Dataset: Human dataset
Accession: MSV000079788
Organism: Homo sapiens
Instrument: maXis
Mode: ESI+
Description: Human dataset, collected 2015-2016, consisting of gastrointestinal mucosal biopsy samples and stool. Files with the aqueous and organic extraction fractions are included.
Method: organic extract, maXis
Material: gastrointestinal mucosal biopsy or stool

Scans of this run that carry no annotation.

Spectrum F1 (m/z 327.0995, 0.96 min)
170.0250 | 1000
299.1047 | 722
188.0354 | 599
281.0943 | 458
214.0169 | 447
232.0271 | 362
300.1060 | 242
186.0208 | 229
204.0301 | 171
282.0967 | 154
297.1122 | 139
96.0804 | 120
189.0383 | 118
187.0268 | 110
171.0293 | 99
198.0415 | 76
196.0142 | 70
168.0096 | 64
298.1140 | 64
216.0538 | 59
115.9419 | 49
283.0907 | 47
140.0637 | 47
151.0721 | 47
137.0641 | 46
142.0705 | 45
213.0834 | 45
299.9085 | 45

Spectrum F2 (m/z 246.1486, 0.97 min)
151.0754 | 1000
136.0729 | 726
170.0488 | 579
152.0374 | 418
188.0606 | 408
160.0801 | 245
142.0700 | 188
133.0641 | 138
199.1128 | 101
206.0700 | 100
96.0816 | 92
152.0724 | 77
114.0924 | 48
132.1010 | 43
154.0795 | 41
143.9579 | 40
171.0520 | 39
153.0706 | 37
189.0602 | 36
97.0281 | 35
162.0782 | 35
192.1147 | 31
190.0464 | 31
149.0900 | 31
200.9682 | 31
172.2248 | 28
143.0650 | 28
71.0639 | 27

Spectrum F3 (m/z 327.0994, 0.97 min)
170.0264 | 1000
299.1041 | 793
188.0365 | 778
281.0934 | 500
214.0163 | 370
186.0216 | 341
232.0256 | 322
96.0806 | 263
300.1070 | 182
168.0100 | 162
204.0315 | 157
171.0302 | 137
297.1098 | 123
166.0168 | 121
216.0533 | 121
280.0879 | 114
184.0266 | 96
196.0166 | 95
230.0355 | 93
282.0971 | 89
279.0973 | 86
114.0918 | 84
215.0147 | 82
198.0473 | 79
212.0150 | 79
233.0322 | 74
189.0426 | 70
187.0308 | 66

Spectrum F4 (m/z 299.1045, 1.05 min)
151.0750 | 1000
188.0590 | 338
170.0471 | 256
160.0815 | 191
299.1059 | 186
187.0269 | 158
152.0380 | 140
160.0308 | 126
186.0203 | 123
142.0668 | 120
205.0465 | 120
284.1353 | 118
188.0269 | 117
157.0201 | 112
184.0872 | 110
157.9730 | 106
197.0118 | 106
213.0154 | 106
281.0931 | 104
114.1276 | 103
166.1252 | 103
136.0651 | 101
199.1003 | 101
114.0926 | 99
130.1127 | 99
216.0549 | 99
184.9891 | 96
229.0808 | 96

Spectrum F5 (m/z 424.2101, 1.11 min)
216.0540 | 1000
198.0439 | 974
234.0647 | 355
311.1263 | 283
170.0486 | 92
329.1379 | 88
217.0577 | 83
199.0465 | 83
188.0588 | 79
152.0376 | 69
235.0689 | 67
312.1309 | 39
265.1197 | 28
200.0461 | 24

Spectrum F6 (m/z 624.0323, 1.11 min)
622.0284 | 1000
540.0062 | 141
477.9877 | 57
455.9860 | 43
558.0164 | 37
475.9949 | 36
393.9685 | 33
624.0317 | 31
415.9715 | 24
331.9535 | 22

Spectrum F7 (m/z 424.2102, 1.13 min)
216.0543 | 1000
198.0437 | 968
234.0641 | 346
311.1275 | 232
170.0488 | 86
217.0564 | 80
199.0452 | 78
188.0605 | 62
329.1370 | 57
152.0382 | 52
235.0683 | 45
312.1306 | 21

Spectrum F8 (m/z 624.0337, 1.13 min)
622.0290 | 1000
540.0060 | 127
477.9888 | 62
558.0123 | 47
475.9916 | 35
455.9875 | 33
624.0311 | 32
393.9710 | 31
413.9767 | 30
415.9701 | 22
331.9529 | 21

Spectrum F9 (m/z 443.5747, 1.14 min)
299.1029 | 1000
233.0414 | 493
281.0928 | 486
300.1072 | 451
214.0153 | 411
283.0957 | 411
188.0354 | 395
232.0289 | 390
303.0971 | 316
346.1270 | 281
251.0496 | 248
285.0942 | 227
219.0542 | 222
327.1011 | 213
302.1033 | 212
170.0273 | 210
328.1107 | 198
284.0951 | 196
301.1081 | 189
171.0280 | 184
152.0388 | 182
282.0973 | 182
305.1156 | 182
216.0207 | 178
215.0269 | 170
333.1677 | 164
136.0762 | 159
172.0441 | 159

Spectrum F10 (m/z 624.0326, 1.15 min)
622.0289 | 1000
540.0041 | 122
477.9878 | 49
558.0159 | 42
393.9715 | 39
455.9860 | 31
475.9923 | 30
331.9554 | 26
624.0323 | 24
415.9722 | 24
541.0059 | 22
413.9764 | 22

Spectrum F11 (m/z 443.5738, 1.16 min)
300.1088 | 1000
214.0157 | 366
283.0923 | 365
301.1045 | 311
281.0952 | 307
299.1036 | 300
282.0969 | 283
232.0267 | 247
170.0252 | 245
215.0260 | 233
251.0518 | 228
398.0285 | 198
328.1075 | 181
237.0409 | 170
171.0233 | 147
302.1060 | 143
152.0380 | 138
233.0388 | 134
346.1275 | 129
301.1491 | 127
335.1032 | 110
142.0136 | 106
260.8824 | 104
272.1388 | 101
186.1237 | 98
194.0295 | 98
342.2348 | 98
282.8869 | 91

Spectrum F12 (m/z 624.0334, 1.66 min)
622.0289 | 1000
540.0051 | 125
477.9879 | 69
558.0156 | 40
393.9690 | 39
455.9864 | 36
475.9908 | 33
331.9527 | 25
415.9717 | 23
413.9759 | 22

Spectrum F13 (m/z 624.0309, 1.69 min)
622.0285 | 1000
540.0047 | 109
477.9876 | 54
558.0167 | 39
393.9689 | 36
475.9922 | 31
415.9711 | 28
455.9861 | 27
331.9534 | 23
624.0312 | 21

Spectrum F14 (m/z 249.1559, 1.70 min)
136.0726 | 1000
115.9592 | 278
113.9633 | 202
175.9428 | 155
188.9300 | 132
114.0851 | 130
194.9581 | 130
169.9127 | 124
128.9024 | 122
140.9894 | 122
218.9277 | 122
132.9898 | 118
176.9673 | 113
220.9647 | 111
139.0353 | 107
217.9875 | 107
233.1573 | 107
189.0202 | 105
131.9739 | 103
116.0511 | 99
137.0711 | 99
154.0845 | 97
98.9881 | 95
210.9143 | 93
205.0464 | 91
60.0630 | 89
170.0527 | 89
179.0332 | 85

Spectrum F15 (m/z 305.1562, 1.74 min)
305.1545 | 1000
172.0422 | 130
195.0968 | 121
103.0575 | 107
263.0764 | 107
173.8660 | 106
189.1622 | 106
231.8963 | 103
235.0276 | 98
228.9095 | 97
259.8815 | 92
164.9819 | 91
111.8730 | 87
110.0680 | 86
127.0898 | 86
169.9982 | 86
194.9025 | 86
192.0107 | 84
204.9411 | 84
119.0880 | 83
250.9676 | 83
194.0017 | 81
205.0150 | 80
236.8810 | 78
264.8494 | 78
160.9095 | 77
209.1225 | 75
211.8766 | 75

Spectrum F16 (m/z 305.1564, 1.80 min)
305.1572 | 1000
216.1336 | 111
189.0620 | 107
208.0630 | 94
243.0452 | 94
132.9966 | 91
150.9353 | 91
131.0802 | 87
172.0491 | 87
109.0610 | 84
156.9925 | 84
95.9191 | 83
173.8718 | 83
203.9945 | 83
107.0875 | 80
127.8843 | 80
158.9312 | 80
216.8765 | 80
228.8700 | 80
127.8640 | 79
231.0887 | 79
112.0454 | 76
191.1827 | 76
194.9774 | 76
201.0779 | 76
247.8816 | 73
148.1133 | 72
174.9448 | 70

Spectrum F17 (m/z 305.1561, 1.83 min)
305.1568 | 1000
130.0786 | 107
256.1585 | 107
149.1349 | 93
156.0178 | 88
237.8793 | 88
217.1606 | 87
159.0841 | 84
134.0969 | 83
227.8788 | 83
244.9237 | 81
195.0996 | 80
208.9471 | 80
199.1182 | 79
211.9142 | 79
229.8666 | 77
136.9268 | 76
213.8545 | 76
257.0596 | 74
277.9109 | 74
162.8746 | 73
195.0011 | 72
206.0666 | 72
228.8370 | 72
241.0290 | 72
180.0079 | 70
203.1805 | 70
213.9998 | 70

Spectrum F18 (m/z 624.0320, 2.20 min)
622.0290 | 1000
540.0042 | 119
477.9879 | 45
558.0152 | 40
475.9907 | 34
393.9701 | 32
624.0332 | 29
455.9866 | 26
413.9755 | 23
415.9718 | 22

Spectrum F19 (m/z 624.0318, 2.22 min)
622.0287 | 1000
540.0042 | 145
477.9874 | 59
558.0146 | 51
393.9695 | 46
455.9863 | 32
475.9916 | 27
415.9700 | 27
331.9514 | 24
624.0322 | 21
541.0079 | 20

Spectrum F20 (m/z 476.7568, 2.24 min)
237.1347 | 1000
199.1074 | 609
220.1092 | 608
110.0721 | 550
209.1412 | 537
166.0611 | 421
356.1425 | 358
258.1407 | 340
164.1185 | 336
130.0860 | 328
223.1525 | 319
227.1033 | 319
427.2192 | 319
276.1545 | 312
427.7220 | 285
251.1510 | 263
290.1559 | 248
451.2653 | 246
387.1859 | 245
350.2182 | 233
405.2003 | 226
213.1258 | 212
427.2614 | 212
176.1138 | 209
221.1140 | 204
352.2010 | 195
181.0965 | 194
238.1325 | 190

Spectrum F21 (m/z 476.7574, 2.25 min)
110.0716 | 1000
166.0597 | 479
251.1478 | 440
220.1065 | 368
258.1436 | 361
227.1018 | 311
276.1571 | 302
130.0887 | 296
209.1364 | 293
237.1357 | 286
166.1814 | 271
223.1551 | 252
129.1015 | 236
387.1818 | 226
290.1611 | 217
239.1408 | 198
238.1337 | 197
352.1975 | 197
164.1175 | 193
405.1936 | 184
452.2596 | 177
199.1092 | 174
147.1130 | 158
427.2231 | 152
111.0725 | 148
152.1056 | 142
310.1390 | 138
102.0562 | 137

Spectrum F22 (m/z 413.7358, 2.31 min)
199.1068 | 1000
227.0982 | 649
155.0814 | 562
242.1126 | 553
129.1040 | 543
224.1021 | 527
214.1192 | 521
147.1126 | 457
260.1986 | 339
365.1413 | 312
169.1348 | 278
327.1992 | 275
325.1484 | 261
200.1403 | 257
173.1278 | 245
209.0924 | 239
113.0745 | 229
207.0545 | 229
404.2416 | 225
238.1214 | 216
155.1152 | 213
240.1378 | 209
233.0673 | 206
364.2005 | 202
347.2231 | 197
130.0913 | 181
233.1175 | 179
309.1925 | 174

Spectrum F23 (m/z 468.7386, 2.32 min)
235.1802 | 1000
258.1113 | 287
231.1430 | 262
227.0981 | 253
171.0727 | 237
185.1628 | 235
136.0737 | 225
201.1186 | 214
199.1068 | 212
236.1847 | 203
175.1175 | 185
110.0770 | 173
73.9136 | 169
238.1471 | 169
269.1430 | 166
303.0904 | 166
120.0832 | 162
131.0818 | 162
168.0212 | 159
169.1413 | 157
365.2231 | 157
112.0858 | 155
303.1320 | 153
238.9442 | 150
246.1851 | 150
130.0603 | 148
131.1325 | 148
189.0473 | 148

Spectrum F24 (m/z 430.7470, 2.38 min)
169.1335 | 1000
155.0818 | 701
136.0757 | 567
197.1279 | 475
248.1601 | 367
147.1132 | 277
129.1035 | 193
318.1427 | 188
193.0965 | 163
130.0860 | 161
290.1485 | 124
322.1422 | 120
170.1355 | 114
419.1908 | 108
230.1507 | 107
411.2212 | 106
389.2163 | 100
237.1250 | 98
401.1803 | 91
127.0873 | 89
265.1157 | 85
156.0844 | 82
323.1429 | 75
221.0918 | 75
198.1320 | 74
212.1376 | 65
249.1631 | 61
283.1533 | 59

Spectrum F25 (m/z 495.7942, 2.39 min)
199.1802 | 1000
261.1545 | 460
185.0919 | 383
373.1703 | 288
272.1232 | 280
129.1041 | 244
227.1735 | 241
189.0882 | 236
226.1179 | 223
244.1283 | 208
374.2390 | 164
355.1621 | 153
147.1124 | 152
286.1419 | 146
157.0980 | 140
200.1818 | 139
173.1317 | 137
161.0918 | 136
268.1252 | 133
116.0701 | 133
486.2493 | 127
215.1378 | 126
298.1743 | 124
167.0800 | 122
347.1568 | 121
155.1171 | 114
171.0777 | 114
203.1046 | 110

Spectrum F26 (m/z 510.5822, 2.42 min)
136.0756 | 1000
110.0717 | 679
175.1180 | 527
488.2797 | 469
337.1965 | 326
266.1255 | 276
304.1610 | 275
417.2440 | 272
201.0870 | 257
209.1029 | 250
173.0922 | 232
365.1917 | 231
181.1081 | 216
337.1596 | 202
287.1335 | 191
248.1140 | 186
157.1333 | 182
269.1245 | 178
436.2280 | 171
258.1072 | 162
493.2495 | 159
116.0702 | 157
489.2829 | 148
102.0559 | 144
238.1306 | 132
164.1191 | 120
215.1376 | 109
408.2339 | 105

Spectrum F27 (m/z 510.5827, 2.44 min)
136.0763 | 1000
110.0713 | 856
175.1192 | 508
266.1248 | 395
488.2798 | 345
337.1953 | 295
269.1255 | 289
209.1023 | 283
173.0924 | 267
102.0563 | 240
119.0478 | 230
304.1601 | 228
201.0861 | 219
417.2459 | 210
157.1342 | 210
155.0820 | 200
248.1127 | 192
365.1949 | 182
215.1393 | 162
181.1063 | 162
408.2335 | 154
258.1039 | 152
287.1325 | 144
337.1545 | 140
465.2540 | 138
192.0761 | 133
120.0812 | 132
338.1942 | 129

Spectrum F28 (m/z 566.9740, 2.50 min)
199.1073 | 1000
129.1021 | 588
501.3037 | 524
227.1019 | 458
155.0816 | 385
209.0942 | 301
136.0771 | 263
401.1796 | 257
230.1484 | 245
242.1150 | 233
197.1244 | 206
147.1111 | 198
318.1456 | 183
327.1963 | 174
193.1009 | 170
502.3087 | 158
173.1287 | 153
337.1815 | 151
316.1112 | 146
224.1055 | 144
243.1134 | 143
437.2419 | 140
547.2817 | 140
187.1090 | 138
193.0972 | 136
228.1065 | 131
116.0681 | 130
148.1206 | 124

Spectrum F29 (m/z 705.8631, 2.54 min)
207.1124 | 1000
545.3007 | 603
235.1083 | 486
208.1172 | 354
646.3512 | 343
171.0758 | 272
120.0803 | 264
175.1181 | 228
304.1302 | 217
322.1399 | 209
528.2737 | 196
261.1201 | 187
162.0899 | 179
242.1134 | 166
227.1077 | 148
602.3195 | 146
262.1522 | 145
546.3015 | 137
121.0840 | 137
616.2628 | 135
405.1834 | 129
113.0698 | 126
348.1484 | 120
476.2141 | 119
260.1227 | 103
382.1721 | 102
272.1549 | 101
311.1366 | 100

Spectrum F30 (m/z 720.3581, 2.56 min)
129.1025 | 1000
228.1350 | 998
187.1100 | 670
171.1136 | 588
143.1167 | 583
299.2049 | 522
273.1785 | 517
285.1570 | 435
507.2759 | 414
387.1951 | 401
169.0969 | 375
183.1497 | 343
155.0807 | 330
513.2761 | 324
157.0992 | 322
227.1015 | 311
319.1453 | 311
177.0988 | 309
487.2126 | 303
388.1628 | 301
716.8743 | 301
240.1318 | 290
226.1225 | 288
333.1901 | 288
120.0822 | 285
229.1017 | 280
169.1338 | 277
509.3467 | 274

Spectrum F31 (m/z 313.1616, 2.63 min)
199.1292 | 1000
130.0650 | 240
181.0822 | 233
167.1039 | 185
154.1070 | 166
157.1294 | 145
120.0802 | 134
253.0908 | 133
147.1122 | 118
98.0627 | 114
136.0745 | 113
123.0450 | 111
121.0874 | 110
185.0134 | 110
238.0035 | 107
118.0445 | 105
130.0854 | 103
170.0474 | 103
154.9793 | 101
293.1551 | 101
137.0943 | 97
183.1148 | 97
109.0652 | 95
161.0230 | 95
193.0722 | 95
211.0481 | 95
156.8905 | 94
252.9871 | 94

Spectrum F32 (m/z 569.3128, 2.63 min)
569.3138 | 1000
129.1024 | 113
323.1494 | 92
199.1076 | 76
136.0739 | 75
173.0905 | 72
169.1350 | 71
197.1300 | 71
229.1194 | 69
138.0666 | 68
177.0874 | 66
345.1717 | 66
339.1795 | 64
228.0469 | 64
120.0827 | 63
185.1635 | 63
192.1082 | 62
242.1145 | 62
72.1015 | 61
214.0813 | 61
269.1295 | 61
130.0809 | 61
110.0715 | 58
443.2729 | 57
341.1580 | 55
329.1606 | 55
281.1376 | 54
410.6786 | 53

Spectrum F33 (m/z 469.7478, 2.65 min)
280.1395 | 1000
110.0710 | 951
120.0798 | 946
169.0977 | 485
262.1310 | 478
209.1025 | 469
393.2201 | 419
141.1031 | 344
176.1050 | 303
129.1026 | 266
215.1356 | 255
130.0866 | 242
169.1361 | 240
197.1251 | 214
136.0759 | 211
335.6783 | 208
136.0841 | 201
268.1592 | 201
428.2601 | 190
103.0536 | 186
249.1220 | 178
375.2225 | 178
260.1140 | 176
143.1172 | 170
121.0837 | 166
187.1046 | 159
111.0744 | 155
395.2162 | 154

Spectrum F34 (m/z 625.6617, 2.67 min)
623.0320 | 1000
622.0272 | 846
624.0319 | 195
540.0036 | 186
541.0066 | 138
477.9876 | 108
475.9932 | 90
393.9666 | 61
478.9921 | 53
331.9521 | 52
476.9969 | 51
415.9702 | 49
558.0146 | 49
120.0820 | 47
351.9584 | 47
110.0707 | 47
413.9742 | 45
559.0162 | 44
129.1010 | 42
280.1361 | 40
456.9854 | 35
455.9874 | 34
204.9740 | 33
289.9423 | 33
333.9483 | 31
298.1401 | 30
290.9305 | 30
311.9456 | 29

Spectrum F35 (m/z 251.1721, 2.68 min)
120.0792 | 1000
148.0736 | 481
164.1041 | 290
122.0951 | 281
251.1718 | 248
121.0826 | 229
105.0684 | 209
134.0950 | 114
115.9584 | 72
107.0719 | 63
162.0931 | 57
149.0758 | 56
163.0946 | 55
147.0648 | 43
103.0539 | 43
146.0942 | 40
133.0487 | 37
130.0842 | 36
122.0692 | 34
206.1324 | 34
119.0805 | 34
195.0907 | 34
106.0683 | 32
148.1069 | 32
132.0826 | 31
205.1290 | 30
233.1619 | 30
193.0802 | 28

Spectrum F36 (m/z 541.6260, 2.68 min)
120.0797 | 1000
235.1154 | 743
129.0994 | 493
110.0687 | 470
219.1459 | 391
276.1290 | 387
166.0594 | 335
198.0851 | 333
233.1461 | 318
363.1588 | 312
267.1030 | 273
216.0938 | 271
409.1392 | 263
207.1227 | 260
183.1487 | 230
345.1476 | 229
311.1684 | 226
101.0717 | 220
364.1546 | 215
337.1444 | 207
255.1371 | 203
181.0792 | 192
216.1397 | 186
509.2444 | 183
215.1334 | 175
247.1407 | 173
102.0553 | 170
217.1122 | 169

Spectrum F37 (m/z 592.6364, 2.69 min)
306.9986 | 1000
308.9962 | 393
129.1006 | 233
285.0157 | 200
307.9975 | 141
156.0098 | 139
120.0801 | 135
226.1541 | 127
325.0061 | 121
287.0151 | 108
155.0802 | 94
226.1156 | 94
158.0039 | 90
201.1183 | 89
181.0819 | 87
136.0739 | 85
199.1055 | 76
311.1422 | 75
110.0721 | 72
307.0567 | 71
147.1106 | 70
329.1534 | 67
166.0820 | 67
175.1116 | 66
197.0833 | 66
200.1367 | 65
214.1142 | 64
183.1082 | 61

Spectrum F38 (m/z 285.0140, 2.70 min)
108.0424 | 1000
156.0074 | 901
92.0476 | 143
130.0135 | 143
109.0447 | 63
157.0093 | 62
158.0034 | 36
132.0100 | 36

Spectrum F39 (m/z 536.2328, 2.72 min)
110.0678 | 1000
237.1154 | 906
129.0989 | 798
285.0138 | 620
156.0089 | 602
251.1161 | 547
136.0719 | 535
287.0083 | 533
130.0500 | 457
120.0778 | 449
226.1477 | 443
235.1086 | 441
292.1991 | 388
253.1329 | 361
219.1068 | 325
271.1446 | 323
155.0766 | 312
285.1436 | 265
236.1172 | 257
193.0877 | 253
400.1437 | 249
192.0997 | 247
195.0862 | 239
328.1848 | 239
147.0718 | 229
397.6682 | 210
103.0507 | 204
227.0976 | 204

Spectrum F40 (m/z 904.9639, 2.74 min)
446.2541 | 1000
622.9459 | 730
423.1926 | 401
685.3625 | 385
424.1772 | 344
295.1345 | 337
441.2030 | 330
313.1461 | 328
684.8658 | 309
904.9596 | 243
209.0904 | 235
248.1570 | 218
285.0164 | 207
106.0502 | 206
895.9546 | 201
624.9453 | 200
216.0958 | 196
447.2551 | 173
623.9412 | 172
406.1684 | 166
685.8657 | 161
370.1576 | 158
896.4614 | 158
208.1047 | 153
467.2009 | 153
896.9557 | 153
428.2437 | 142
181.0941 | 135

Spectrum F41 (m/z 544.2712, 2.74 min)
120.0795 | 1000
110.0705 | 953
267.1130 | 883
237.1211 | 854
203.1151 | 796
248.1569 | 486
285.0141 | 474
129.0999 | 457
162.0728 | 449
235.1138 | 446
156.0102 | 441
446.2545 | 433
230.1465 | 363
349.2004 | 362
428.2442 | 351
136.0727 | 329
199.1042 | 284
181.0948 | 264
271.1383 | 255
171.1090 | 251
257.1338 | 245
268.1140 | 242
286.0196 | 240
166.0575 | 235
283.1432 | 222
155.0865 | 221
263.1311 | 221
197.1007 | 216

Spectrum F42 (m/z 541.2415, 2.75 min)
237.1217 | 1000
110.0704 | 938
136.0739 | 690
120.0792 | 583
156.0097 | 562
285.0169 | 554
235.1170 | 380
162.1021 | 253
162.0733 | 239
108.0432 | 222
282.1161 | 201
341.1454 | 186
207.1233 | 169
400.1568 | 169
167.0886 | 164
183.1106 | 154
313.1595 | 154
225.0952 | 153
195.0901 | 152
255.1147 | 148
283.1419 | 144
382.1762 | 143
201.1201 | 140
203.1149 | 139
287.0127 | 139
383.1524 | 138
202.1016 | 136
226.1133 | 133

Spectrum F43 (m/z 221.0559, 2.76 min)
186.0886 | 1000
185.0804 | 664
108.0675 | 617
107.0587 | 267
221.0560 | 187
187.0923 | 169
170.0668 | 156
185.9730 | 134
167.9644 | 127
184.0737 | 115
169.0565 | 92
159.0795 | 73
139.0099 | 72
168.0554 | 71
219.0386 | 71
117.0378 | 56
188.9966 | 56
143.0608 | 56
120.0322 | 55
170.0252 | 55
106.0484 | 54
83.9857 | 53
133.0665 | 53
156.0111 | 53
147.0737 | 53
172.0842 | 53
134.0681 | 52
135.0465 | 52

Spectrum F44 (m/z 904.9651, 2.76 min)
621.1030 | 1000
622.9462 | 846
424.1731 | 531
623.0991 | 479
285.0166 | 434
106.0526 | 354
140.0158 | 349
622.1021 | 331
446.2531 | 327
313.1448 | 287
251.0159 | 273
624.9402 | 273
487.0322 | 253
287.0140 | 251
230.1115 | 248
147.1150 | 230
120.0812 | 224
477.9471 | 218
105.0428 | 206
156.0073 | 200
243.1393 | 198
489.0262 | 194
249.1205 | 190
405.1865 | 190
485.9532 | 186
286.0244 | 182
886.0305 | 182
623.9550 | 178

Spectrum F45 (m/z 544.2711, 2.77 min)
110.0704 | 1000
129.0997 | 925
156.0084 | 793
237.1209 | 708
120.0803 | 684
285.0208 | 621
136.0739 | 576
166.0592 | 572
235.1179 | 440
116.0694 | 430
287.0122 | 430
213.0826 | 400
141.1006 | 392
162.1005 | 355
209.1013 | 345
183.1482 | 323
186.0883 | 321
199.0688 | 294
193.0920 | 280
199.1098 | 278
321.1305 | 270
226.1157 | 258
227.1003 | 258
215.1375 | 247
138.0887 | 239
211.0857 | 237
175.1203 | 235
329.1560 | 235

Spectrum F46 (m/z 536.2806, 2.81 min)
251.1206 | 1000
120.0804 | 548
446.2585 | 463
206.0991 | 447
279.1170 | 257
104.0521 | 241
248.1596 | 219
282.1440 | 152
181.0963 | 143
349.2081 | 138
147.1134 | 129
447.2610 | 112
428.2474 | 104
233.1626 | 101
129.1022 | 99
207.1067 | 94
252.1236 | 94
130.0862 | 86
171.1127 | 86
199.1079 | 84
132.0802 | 82
330.1811 | 76
130.0653 | 75
230.1473 | 74
331.1927 | 70
105.0693 | 61
318.1670 | 60
217.1331 | 60

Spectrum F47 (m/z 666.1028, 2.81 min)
129.1027 | 1000
227.1021 | 470
226.1175 | 428
136.0753 | 349
339.1996 | 332
199.1103 | 323
120.0821 | 316
213.0853 | 265
155.0814 | 257
311.2074 | 199
341.1415 | 198
370.1566 | 194
185.0910 | 169
611.3025 | 163
309.1498 | 159
242.1854 | 153
548.3536 | 150
288.1339 | 144
169.1326 | 143
248.1591 | 143
398.1656 | 140
130.0897 | 137
468.2425 | 136
590.2322 | 132
228.1055 | 131
141.1031 | 129
231.1499 | 128
465.2011 | 127

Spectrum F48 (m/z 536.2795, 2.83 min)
251.1213 | 1000
120.0807 | 786
206.0999 | 549
248.1588 | 416
446.2606 | 414
129.1030 | 350
104.0523 | 287
279.1159 | 282
233.1638 | 235
147.1126 | 221
349.2088 | 215
207.1071 | 204
171.1130 | 197
252.1217 | 194
130.0858 | 190
181.0973 | 185
282.1438 | 178
177.1118 | 153
199.1033 | 144
110.0717 | 117
121.0811 | 116
132.0786 | 114
235.1123 | 108
212.1390 | 105
253.1245 | 105
318.1723 | 105
208.1026 | 100
430.2584 | 99

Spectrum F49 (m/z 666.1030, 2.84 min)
129.1021 | 1000
226.1166 | 353
248.1584 | 312
227.1030 | 281
155.0802 | 260
136.0756 | 258
341.1420 | 238
120.0811 | 229
185.0910 | 228
562.2545 | 221
631.2984 | 204
566.3041 | 196
245.1255 | 194
311.2107 | 170
213.0855 | 167
199.1075 | 158
215.1458 | 158
566.3534 | 158
393.2232 | 156
560.2340 | 156
102.0531 | 145
301.1218 | 144
197.0760 | 140
217.1336 | 139
337.1537 | 132
230.1188 | 130
147.1145 | 128
210.1575 | 125

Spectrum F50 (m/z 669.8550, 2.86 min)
129.1026 | 1000
226.1172 | 584
213.0866 | 513
227.1029 | 447
199.1079 | 446
155.0844 | 324
248.1616 | 313
311.2058 | 278
120.0804 | 257
116.0711 | 228
242.1844 | 222
339.2016 | 207
201.0849 | 205
562.2459 | 202
611.3012 | 195
130.1081 | 190
532.2394 | 174
316.1163 | 168
413.1663 | 151
197.1288 | 151
198.1249 | 143
356.1448 | 139
465.7378 | 137
548.3582 | 137
632.3044 | 129
309.1563 | 129
312.2079 | 129
468.2451 | 127

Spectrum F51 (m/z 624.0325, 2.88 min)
622.0289 | 1000
540.0047 | 145
477.9892 | 67
558.0142 | 51
393.9702 | 32
455.9879 | 30
624.0327 | 27
475.9921 | 25
415.9730 | 24
413.9766 | 23
331.9524 | 23
541.0079 | 21
